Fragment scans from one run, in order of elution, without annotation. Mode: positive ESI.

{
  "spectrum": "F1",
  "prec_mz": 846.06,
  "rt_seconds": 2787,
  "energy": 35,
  "peakList": [[845.94,96],[827.97,46],[818.49,59],[807.74,58],[804.15,40],[799.49,47],[790.04,44],[714.82,24],[708.73,45],[609.10,13],[562.79,35],[531.75,44],[513.51,100]]
}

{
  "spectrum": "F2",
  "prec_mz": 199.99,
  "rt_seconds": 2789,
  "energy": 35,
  "peakList": [[181.99,4],[181.14,1],[158.89,100],[157.78,3],[155.20,1],[140.05,1],[121.92,1],[121.24,1],[111.93,1],[110.86,1],[107.99,1],[96.96,2],[95.86,1],[94.84,1],[93.95,1],[93.04,1],[83.91,1],[82.86,2],[81.86,1],[80.88,2],[73.81,2],[70.80,1]]
}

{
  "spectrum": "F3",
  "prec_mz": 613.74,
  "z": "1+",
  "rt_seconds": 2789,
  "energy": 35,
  "peakList": [[613.89,9],[602.66,11],[598.38,14],[596.60,9],[595.36,63],[586.72,22],[574.77,29],[569.96,35],[567.74,32],[560.10,9],[556.44,9],[554.86,9],[528.71,100],[516.77,21],[455.29,10],[415.23,10],[336.22,9],[323.43,14],[307.44,56],[306.36,24],[270.80,14],[267.09,11]]
}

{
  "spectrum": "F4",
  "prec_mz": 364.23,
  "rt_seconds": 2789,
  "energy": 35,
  "peakList": [[347.11,42],[346.05,65],[342.90,7],[337.13,7],[334.16,7],[333.18,18],[322.92,32],[319.02,51],[315.04,6],[306.22,7],[300.85,100],[290.14,6],[289.16,7],[282.91,13],[240.97,59],[233.06,7],[223.07,14],[195.02,15],[188.74,7],[169.09,9],[152.00,9],[122.93,17]]
}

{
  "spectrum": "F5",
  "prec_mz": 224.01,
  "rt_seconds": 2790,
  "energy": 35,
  "peakList": [[214.99,1],[208.04,4],[207.12,11],[206.10,3],[200.71,3],[195.92,2],[188.05,1],[182.84,100],[179.82,1],[166.12,2]]
}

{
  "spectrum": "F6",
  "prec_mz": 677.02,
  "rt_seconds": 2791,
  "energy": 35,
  "peakList": [[676.99,25],[660.73,26],[659.95,14],[658.82,100],[651.17,10],[650.31,7],[618.36,18],[616.65,15],[604.16,20],[582.92,9],[580.81,11],[549.57,9],[461.09,44],[442.69,14],[420.41,6],[412.83,11],[355.37,11],[336.87,14],[330.93,12]]
}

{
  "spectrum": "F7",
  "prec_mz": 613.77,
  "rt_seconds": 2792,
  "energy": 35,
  "peakList": [[614.11,20],[613.43,40],[597.64,37],[596.33,17],[595.43,85],[590.59,34],[576.71,15],[568.66,39],[527.64,15],[525.31,13],[517.28,32],[508.62,19],[455.29,39],[448.98,19],[414.47,20],[397.10,54],[349.41,68],[308.35,51],[307.32,100],[306.33,26],[278.66,14],[221.00,22]]
}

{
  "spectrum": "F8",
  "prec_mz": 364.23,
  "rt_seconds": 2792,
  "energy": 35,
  "peakList": [[347.09,32],[346.08,38],[333.23,13],[327.88,11],[323.16,20],[319.06,72],[317.72,9],[300.97,100],[282.97,23],[260.97,16],[257.00,7],[240.93,50],[240.28,6],[222.88,9],[212.85,12],[206.89,6],[194.94,23],[169.08,10],[158.01,8],[125.10,9],[122.88,11],[114.93,20]]
}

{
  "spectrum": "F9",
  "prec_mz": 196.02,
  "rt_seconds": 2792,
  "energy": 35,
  "peakList": [[186.72,2],[184.02,8],[180.21,2],[179.16,4],[177.97,19],[175.37,15],[173.18,5],[172.49,2],[168.17,4],[163.88,3],[154.90,100],[151.80,7],[138.89,39],[138.00,8],[134.72,3],[134.06,10],[133.02,6],[131.92,3],[111.03,4],[97.74,3],[95.02,3],[88.99,5]]
}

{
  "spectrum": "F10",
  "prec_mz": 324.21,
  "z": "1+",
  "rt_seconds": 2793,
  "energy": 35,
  "peakList": [[268.07,100],[212.04,3]]
}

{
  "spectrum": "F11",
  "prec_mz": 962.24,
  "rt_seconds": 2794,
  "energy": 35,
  "peakList": [[962.34,67],[952.49,100],[944.34,16],[924.88,24],[861.71,23],[715.38,26]]
}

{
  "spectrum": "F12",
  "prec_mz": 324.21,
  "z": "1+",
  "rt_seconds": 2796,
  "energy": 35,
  "peakList": [[268.11,100],[212.11,3]]
}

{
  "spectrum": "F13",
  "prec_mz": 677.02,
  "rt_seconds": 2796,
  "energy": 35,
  "peakList": [[658.78,27],[630.79,100],[616.44,78],[600.31,42],[562.53,44],[541.50,26],[391.51,42],[359.56,19],[351.68,59],[308.96,93]]
}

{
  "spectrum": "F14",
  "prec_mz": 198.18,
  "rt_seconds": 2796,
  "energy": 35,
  "peakList": [[180.02,24],[163.09,24],[138.96,11],[128.09,27],[124.94,15],[120.94,55],[113.96,27],[110.95,26],[108.98,18],[106.88,51],[99.92,38],[96.84,76],[94.82,49],[92.95,44],[85.98,19],[82.82,100],[80.87,39],[78.81,20],[71.85,22],[70.91,11],[68.94,45],[66.84,16]]
}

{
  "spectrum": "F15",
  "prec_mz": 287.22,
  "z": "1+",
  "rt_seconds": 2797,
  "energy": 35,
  "peakList": [[287.22,5],[278.02,7],[269.17,100],[259.10,10],[251.29,5],[245.93,33],[245.16,8],[240.95,11],[231.07,6],[224.90,8],[222.85,9],[217.08,8],[213.13,5],[199.00,8],[189.07,5],[184.95,12],[171.91,5],[163.05,8],[148.97,12],[137.06,5],[120.78,6],[110.70,7]]
}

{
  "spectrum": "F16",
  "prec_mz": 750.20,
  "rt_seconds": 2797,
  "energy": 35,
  "peakList": [[732.62,13],[732.01,100],[716.54,48],[704.27,24],[696.37,19],[564.37,22],[553.33,10],[307.01,10]]
}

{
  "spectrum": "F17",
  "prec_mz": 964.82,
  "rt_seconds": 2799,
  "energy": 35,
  "peakList": [[946.19,60],[938.49,42],[922.87,100],[889.80,37],[884.00,35],[850.69,60],[683.43,57]]
}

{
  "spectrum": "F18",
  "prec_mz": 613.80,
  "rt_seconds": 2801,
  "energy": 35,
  "peakList": [[613.90,25],[607.69,13],[597.13,12],[596.08,17],[593.40,34],[577.29,19],[572.30,12],[571.06,11],[568.00,31],[455.08,51],[427.49,22],[397.15,21],[371.38,14],[354.12,12],[351.05,26],[333.46,18],[307.15,100],[305.23,14],[287.84,28],[264.85,11],[220.73,13],[198.25,13]]
}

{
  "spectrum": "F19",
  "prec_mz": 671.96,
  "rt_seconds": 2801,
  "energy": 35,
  "peakList": [[669.71,16],[654.37,70],[653.69,100],[631.42,74],[625.67,19],[618.04,20],[610.86,56],[601.84,24],[579.83,22],[575.36,48],[567.00,27],[531.08,11],[437.64,18],[383.40,60],[367.87,32],[352.72,29],[341.08,53],[323.09,14],[281.14,18],[267.14,16]]
}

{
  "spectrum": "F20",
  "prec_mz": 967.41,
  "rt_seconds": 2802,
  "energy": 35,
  "peakList": [[967.15,25],[950.36,100],[948.91,14],[941.22,12],[880.61,9],[842.11,22],[743.53,8],[685.73,7],[683.67,9],[675.31,9],[558.19,10]]
}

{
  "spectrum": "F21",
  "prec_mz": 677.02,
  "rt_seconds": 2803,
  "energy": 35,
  "peakList": [[676.81,10],[674.30,14],[659.22,100],[656.82,6],[632.67,15],[630.53,10],[629.08,14],[533.30,16],[424.04,6],[324.39,10],[307.38,20]]
}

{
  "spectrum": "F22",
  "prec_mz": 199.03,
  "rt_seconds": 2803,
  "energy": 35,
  "peakList": [[181.09,31],[163.06,11],[157.78,100],[134.96,16],[128.01,11],[120.89,25],[113.95,13],[110.99,45],[106.90,36],[100.00,11],[97.98,10],[96.89,52],[95.91,11],[94.91,22],[92.95,22],[85.88,10],[84.03,12],[82.93,34],[80.88,29],[71.90,12],[68.89,21],[66.93,11]]
}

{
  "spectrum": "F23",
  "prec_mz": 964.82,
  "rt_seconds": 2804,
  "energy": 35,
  "peakList": [[941.61,100],[936.72,62],[586.19,78]]
}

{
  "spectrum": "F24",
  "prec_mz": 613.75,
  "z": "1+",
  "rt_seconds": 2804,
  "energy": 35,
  "peakList": [[613.46,42],[596.83,27],[595.28,100],[578.08,13],[577.20,38],[571.48,28],[567.37,14],[557.54,14],[514.21,10],[501.57,9],[472.85,18],[456.44,9],[455.29,24],[358.37,8],[349.33,26],[314.74,20],[308.81,23],[307.36,16],[306.19,59],[305.32,42],[205.34,22],[193.11,15]]
}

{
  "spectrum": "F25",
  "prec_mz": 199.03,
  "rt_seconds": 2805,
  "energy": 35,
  "peakList": [[181.11,43],[162.92,22],[157.94,100],[155.89,14],[127.98,15],[125.04,12],[120.88,37],[114.11,14],[110.96,52],[107.91,15],[107.02,33],[99.92,18],[96.86,61],[94.92,39],[92.93,32],[85.91,12],[82.95,56],[80.81,38],[78.90,12],[71.80,12],[68.95,34],[66.85,16]]
}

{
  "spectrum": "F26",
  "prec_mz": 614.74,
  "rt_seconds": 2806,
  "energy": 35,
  "peakList": [[614.93,12],[605.98,4],[598.26,10],[597.30,37],[596.54,44],[594.21,9],[587.59,4],[572.12,10],[568.25,16],[553.15,13],[550.17,8],[544.94,5],[474.17,14],[410.47,12],[371.18,6],[360.41,5],[329.03,12],[322.90,5],[308.56,22],[307.29,100],[207.21,6],[177.16,11]]
}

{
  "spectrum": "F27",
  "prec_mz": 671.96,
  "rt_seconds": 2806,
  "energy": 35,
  "peakList": [[671.94,58],[654.74,17],[653.90,88],[651.97,24],[643.87,27],[638.20,16],[635.37,18],[630.66,30],[629.92,14],[627.49,12],[626.06,24],[616.86,17],[595.07,100],[591.90,21],[523.41,44],[513.06,52],[455.59,10],[454.71,10],[400.23,17],[389.42,34],[327.27,8],[323.11,12]]
}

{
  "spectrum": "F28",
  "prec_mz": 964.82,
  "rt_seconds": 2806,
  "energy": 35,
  "peakList": [[964.77,46],[958.87,29],[946.48,100],[919.31,51],[839.67,37],[809.31,43],[682.51,34]]
}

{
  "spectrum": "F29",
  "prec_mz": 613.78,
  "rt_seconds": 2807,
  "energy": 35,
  "peakList": [[600.54,20],[596.79,60],[570.13,13],[567.43,100],[550.19,27],[521.89,20],[517.17,23],[484.08,17],[455.12,53],[415.32,78],[397.11,12],[373.72,16],[369.32,13],[352.92,18],[328.67,35],[309.31,28],[307.44,48],[305.42,22],[236.23,30],[223.07,15],[221.09,52],[177.00,15]]
}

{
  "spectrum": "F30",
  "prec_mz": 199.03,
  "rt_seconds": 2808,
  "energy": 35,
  "peakList": [[181.00,52],[163.04,17],[157.76,100],[156.10,15],[138.93,16],[128.05,17],[120.99,54],[113.95,30],[110.90,74],[106.96,50],[99.87,23],[97.93,15],[96.86,75],[95.96,20],[94.88,44],[92.88,39],[82.92,84],[80.96,47],[78.89,20],[71.93,17],[68.82,46],[66.74,17]]
}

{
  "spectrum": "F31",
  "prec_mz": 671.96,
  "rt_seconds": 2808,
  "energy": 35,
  "peakList": [[655.47,100],[654.86,50],[654.12,27],[644.35,30],[627.39,36],[611.46,26],[567.25,12],[528.11,27],[513.13,42],[473.28,14],[469.69,13],[454.35,25],[441.15,13],[411.07,26],[367.18,18],[283.20,10],[265.24,21],[221.03,25]]
}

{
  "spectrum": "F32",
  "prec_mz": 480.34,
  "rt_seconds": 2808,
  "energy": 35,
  "peakList": [[480.58,57],[476.11,67],[471.72,34],[463.00,64],[462.13,90],[456.66,24],[443.63,26],[438.92,80],[438.20,32],[435.52,29],[433.79,32],[424.89,39],[421.41,30],[420.41,44],[398.99,24],[356.65,73],[341.19,52],[291.14,56],[284.45,35],[283.29,100],[178.19,26],[141.15,36]]
}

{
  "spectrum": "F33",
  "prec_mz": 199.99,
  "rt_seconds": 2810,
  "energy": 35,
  "peakList": [[183.18,1],[182.04,8],[181.19,1],[176.82,2],[164.39,2],[158.88,100],[157.92,3],[125.20,2],[121.99,2],[111.92,2],[110.96,1],[108.08,2],[97.90,2],[93.95,1],[92.97,2],[85.83,1],[83.94,2],[82.84,2],[81.91,1],[80.91,1],[69.76,1],[68.92,2]]
}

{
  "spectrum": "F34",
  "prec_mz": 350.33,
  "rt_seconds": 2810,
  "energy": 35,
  "peakList": [[335.22,19],[333.05,84],[332.06,91],[323.25,19],[319.08,7],[308.87,29],[306.09,13],[304.96,100],[301.27,19],[293.33,11],[290.81,12],[289.75,13],[288.89,7],[287.02,50],[280.46,18],[279.18,12],[272.03,7],[232.47,7],[210.24,16],[209.00,12],[197.24,7],[150.95,15]]
}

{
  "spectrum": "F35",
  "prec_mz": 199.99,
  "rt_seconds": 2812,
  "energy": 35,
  "peakList": [[181.88,6],[176.76,2],[172.02,2],[171.10,1],[158.79,100],[121.88,2],[110.98,1],[106.93,1],[100.01,1],[96.94,1],[95.90,1],[94.51,1],[82.98,1],[81.95,1],[81.01,1]]
}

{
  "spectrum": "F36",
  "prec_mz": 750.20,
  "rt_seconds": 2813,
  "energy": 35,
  "peakList": [[721.53,17],[703.33,43],[690.57,34],[517.89,100],[479.58,98],[451.33,19],[411.38,46],[388.42,48],[310.10,17]]
}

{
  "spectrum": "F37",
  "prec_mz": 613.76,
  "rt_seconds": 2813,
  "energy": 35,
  "peakList": [[596.67,24],[596.02,100],[594.82,85],[592.38,42],[570.98,38],[568.60,22],[567.81,59],[528.03,27],[522.94,19],[511.85,18],[509.38,21],[473.14,27],[455.19,85],[415.29,75],[396.89,19],[353.07,23],[330.76,22],[307.46,64],[306.67,26],[305.26,30],[279.98,27],[221.03,26]]
}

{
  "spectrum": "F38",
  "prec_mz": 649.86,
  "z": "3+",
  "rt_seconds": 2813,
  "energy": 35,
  "peakList": [[1253.20,16],[998.50,9],[668.82,19],[649.66,100],[647.98,7],[631.80,19],[620.77,66],[614.21,13],[553.37,8],[524.61,20],[491.71,13],[489.49,10],[383.70,16],[321.88,12],[309.39,40],[263.69,14],[233.24,65]]
}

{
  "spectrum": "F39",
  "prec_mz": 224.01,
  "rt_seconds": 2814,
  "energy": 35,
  "peakList": [[215.78,2],[212.24,2],[209.92,1],[208.06,6],[207.08,12],[206.00,5],[205.21,2],[200.69,11],[196.07,2],[187.90,1],[182.80,100],[179.86,2],[166.07,1],[153.97,1],[152.96,2],[152.03,1],[121.04,1],[114.10,2],[94.67,1]]
}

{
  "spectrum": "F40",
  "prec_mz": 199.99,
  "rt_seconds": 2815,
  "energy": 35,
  "peakList": [[183.04,1],[181.94,5],[181.00,1],[172.00,1],[164.00,2],[158.88,100],[155.04,1],[153.97,1],[122.04,2],[111.98,2],[111.06,1],[107.92,2],[100.96,2],[97.94,3],[96.95,2],[85.20,1],[83.85,1],[82.97,3],[81.87,2],[80.93,1]]
}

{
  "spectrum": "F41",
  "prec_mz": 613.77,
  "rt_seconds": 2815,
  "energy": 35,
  "peakList": [[613.64,49],[599.00,15],[595.89,62],[595.20,84],[578.88,15],[577.25,18],[568.40,24],[567.75,43],[523.29,19],[455.27,42],[442.10,25],[415.23,60],[409.76,32],[401.30,17],[397.02,16],[371.06,19],[330.88,38],[308.54,43],[306.90,28],[305.35,100],[265.18,55],[176.88,25]]
}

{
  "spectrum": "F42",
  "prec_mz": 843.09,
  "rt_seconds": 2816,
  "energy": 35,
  "peakList": [[843.11,75],[841.19,100],[827.86,41],[825.87,52],[810.90,28],[806.62,59],[800.41,13],[761.44,41],[746.59,77]]
}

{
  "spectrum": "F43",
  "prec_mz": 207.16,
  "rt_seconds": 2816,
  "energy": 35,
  "peakList": [[189.14,12],[183.56,1],[179.03,6],[165.92,5],[165.12,4],[162.99,3],[161.07,3],[151.00,100],[148.83,3],[146.96,2],[145.02,34],[137.03,1],[132.96,49],[122.94,1],[106.95,3],[104.89,1],[100.86,1],[96.79,1],[88.92,19]]
}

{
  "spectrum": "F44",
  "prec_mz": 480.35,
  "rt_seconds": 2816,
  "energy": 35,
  "peakList": [[471.32,32],[462.42,100],[456.52,14],[444.03,37],[438.82,10],[435.97,38],[435.23,62],[434.17,12],[426.38,51],[425.38,10],[421.15,22],[418.35,15],[394.85,25],[384.25,20],[367.79,26],[363.23,12],[348.20,10],[284.37,18],[283.38,31],[272.97,17],[195.20,15],[177.00,11]]
}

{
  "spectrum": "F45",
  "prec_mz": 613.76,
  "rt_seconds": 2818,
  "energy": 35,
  "peakList": [[596.57,9],[595.30,59],[586.71,11],[583.32,16],[570.32,20],[569.48,21],[567.66,22],[501.82,11],[472.74,15],[455.21,50],[440.97,18],[397.11,14],[383.32,12],[371.36,39],[333.48,13],[320.29,13],[308.43,100],[305.40,22],[304.52,10],[273.24,46],[196.18,32],[176.93,14]]
}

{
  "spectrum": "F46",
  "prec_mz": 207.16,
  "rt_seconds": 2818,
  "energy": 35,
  "peakList": [[189.03,15],[186.01,1],[180.80,1],[178.90,2],[165.88,10],[165.00,1],[163.06,2],[161.00,1],[150.99,100],[146.99,2],[145.01,26],[132.90,51],[130.96,1],[122.99,2],[118.93,3],[109.05,1],[107.03,4],[100.82,3],[88.84,22]]
}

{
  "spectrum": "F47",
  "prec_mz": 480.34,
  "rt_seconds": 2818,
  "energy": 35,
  "peakList": [[463.20,100],[462.04,93],[455.71,36],[454.85,23],[450.97,75],[438.71,68],[436.19,21],[435.21,39],[426.77,28],[419.01,31],[408.35,58],[406.11,45],[399.18,40],[348.87,67],[335.93,21],[279.98,30],[256.95,37],[252.76,24],[227.12,46],[213.92,28],[194.98,21],[149.03,26]]
}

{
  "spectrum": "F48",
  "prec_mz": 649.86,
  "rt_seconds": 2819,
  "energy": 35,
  "peakList": [[649.66,83],[631.55,30],[627.74,22],[621.48,62],[614.42,21],[604.23,26],[595.58,20],[589.92,69],[577.81,14],[563.52,32],[520.39,13],[514.95,100],[447.52,10],[435.51,10],[417.50,22],[395.65,14],[390.68,30],[370.86,9],[343.18,15],[321.23,32],[313.04,9],[309.38,21]]
}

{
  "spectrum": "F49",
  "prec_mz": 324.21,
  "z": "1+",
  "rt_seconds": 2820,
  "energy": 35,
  "peakList": [[268.14,100],[212.16,3]]
}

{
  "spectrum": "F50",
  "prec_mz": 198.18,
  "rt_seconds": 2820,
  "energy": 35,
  "peakList": [[179.99,29],[156.06,18],[135.07,16],[127.99,26],[125.02,19],[121.04,57],[113.92,33],[110.87,38],[108.93,14],[106.87,61],[99.99,26],[96.99,85],[96.23,13],[94.97,59],[92.89,40],[85.92,21],[82.95,100],[80.95,62],[78.92,16],[71.91,22],[68.80,63],[66.92,14]]
}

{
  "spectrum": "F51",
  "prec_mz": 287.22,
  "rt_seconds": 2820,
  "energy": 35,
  "peakList": [[274.83,4],[269.06,100],[264.08,5],[259.09,13],[250.97,6],[245.98,21],[245.23,20],[243.30,4],[241.02,5],[229.02,9],[227.23,9],[225.01,9],[222.95,11],[213.11,9],[203.03,4],[198.97,10],[184.90,7],[172.86,5],[163.05,8],[148.98,11],[124.96,9],[123.08,6]]
}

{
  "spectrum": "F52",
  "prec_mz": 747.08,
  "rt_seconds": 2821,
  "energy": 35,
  "peakList": [[728.59,37],[725.10,83],[710.40,57],[704.68,18],[703.03,85],[701.95,44],[701.32,21],[700.60,96],[688.66,43],[687.36,39],[685.31,49],[683.24,30],[660.07,63],[651.12,64],[633.74,27],[629.90,23],[625.34,38],[619.50,47],[588.30,100],[473.25,47],[464.96,54],[417.32,52]]
}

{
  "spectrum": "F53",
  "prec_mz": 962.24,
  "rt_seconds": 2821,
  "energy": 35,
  "peakList": [[961.98,35],[944.22,46],[926.18,56],[916.03,85],[899.67,55],[859.59,54],[769.34,33],[696.71,27],[635.63,35],[606.07,64],[516.22,100]]
}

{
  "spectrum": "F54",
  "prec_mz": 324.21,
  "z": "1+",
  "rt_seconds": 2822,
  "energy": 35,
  "peakList": [[306.08,1],[268.12,100],[212.11,3]]
}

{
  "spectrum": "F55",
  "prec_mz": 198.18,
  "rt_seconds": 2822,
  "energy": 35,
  "peakList": [[180.04,15],[163.04,13],[156.10,13],[139.07,14],[128.07,35],[125.00,25],[120.95,53],[114.05,27],[110.94,50],[106.91,57],[99.96,30],[96.96,100],[96.32,23],[94.96,52],[92.87,43],[85.92,15],[82.93,100],[80.92,50],[78.91,21],[71.88,19],[68.85,52],[66.86,16]]
}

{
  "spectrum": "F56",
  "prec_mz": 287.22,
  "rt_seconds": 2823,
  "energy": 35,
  "peakList": [[270.10,6],[269.12,100],[266.32,5],[259.07,12],[245.89,28],[240.79,6],[231.22,9],[229.23,7],[227.32,5],[224.97,22],[222.96,6],[215.21,10],[189.07,5],[177.11,6],[174.90,7],[162.96,5],[162.17,4],[160.99,5],[156.97,5],[148.90,9],[147.17,6],[125.03,5]]
}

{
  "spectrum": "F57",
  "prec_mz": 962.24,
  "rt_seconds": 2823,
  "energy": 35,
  "peakList": [[962.13,100],[945.75,35],[944.38,15],[943.76,80],[916.50,37],[909.52,56],[826.86,35]]
}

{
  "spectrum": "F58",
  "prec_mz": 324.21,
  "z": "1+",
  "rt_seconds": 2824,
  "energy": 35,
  "peakList": [[268.16,100],[212.12,4]]
}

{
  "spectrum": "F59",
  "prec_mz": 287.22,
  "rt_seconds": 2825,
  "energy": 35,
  "peakList": [[270.23,6],[269.17,100],[259.19,10],[251.02,4],[246.06,11],[245.41,12],[241.03,5],[231.07,5],[229.07,5],[227.12,11],[224.93,9],[216.17,5],[190.91,9],[177.07,5],[174.92,9],[170.88,5],[163.08,8],[160.87,5],[148.92,17],[146.98,8],[124.89,8],[94.91,5]]
}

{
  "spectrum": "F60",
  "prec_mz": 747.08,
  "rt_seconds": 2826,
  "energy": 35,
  "peakList": [[730.58,19],[729.18,100],[711.67,16],[710.75,30],[705.68,30],[701.60,31],[686.16,70],[671.10,13],[670.41,12],[667.30,12],[643.75,27],[639.30,15],[625.63,13],[591.33,48],[587.11,13],[569.54,37],[546.96,41],[507.09,27],[455.11,17],[401.03,19],[327.35,27]]
}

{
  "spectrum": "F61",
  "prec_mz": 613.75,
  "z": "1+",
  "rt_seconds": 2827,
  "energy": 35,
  "peakList": [[604.82,93],[596.56,18],[595.53,18],[583.50,68],[578.68,27],[575.53,23],[572.71,18],[568.58,68],[555.03,21],[525.48,40],[484.20,20],[473.36,40],[464.51,27],[415.28,22],[399.04,17],[397.09,32],[322.50,26],[309.09,80],[307.51,76],[306.76,100],[305.28,58],[174.82,21]]
}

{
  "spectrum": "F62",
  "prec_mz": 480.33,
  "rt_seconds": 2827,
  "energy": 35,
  "peakList": [[480.17,11],[475.64,30],[463.17,100],[462.13,23],[452.93,13],[452.17,16],[444.39,58],[436.90,31],[435.79,10],[435.16,53],[434.46,53],[418.44,33],[412.74,12],[407.99,17],[406.74,16],[368.09,15],[366.11,13],[322.15,19],[316.23,10],[302.19,9],[284.36,10],[272.94,23]]
}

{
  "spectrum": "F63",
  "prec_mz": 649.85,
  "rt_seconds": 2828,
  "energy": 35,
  "peakList": [[649.84,35],[631.86,38],[631.13,100],[620.75,35],[589.49,11],[576.02,19],[561.89,51],[516.94,10],[441.53,24],[435.43,32],[376.38,13],[369.02,67],[323.36,9],[309.36,11],[255.14,19]]
}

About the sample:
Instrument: LTQ-FT (Thermo Fisher Scientific)
Sample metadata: blank or medium control
Title: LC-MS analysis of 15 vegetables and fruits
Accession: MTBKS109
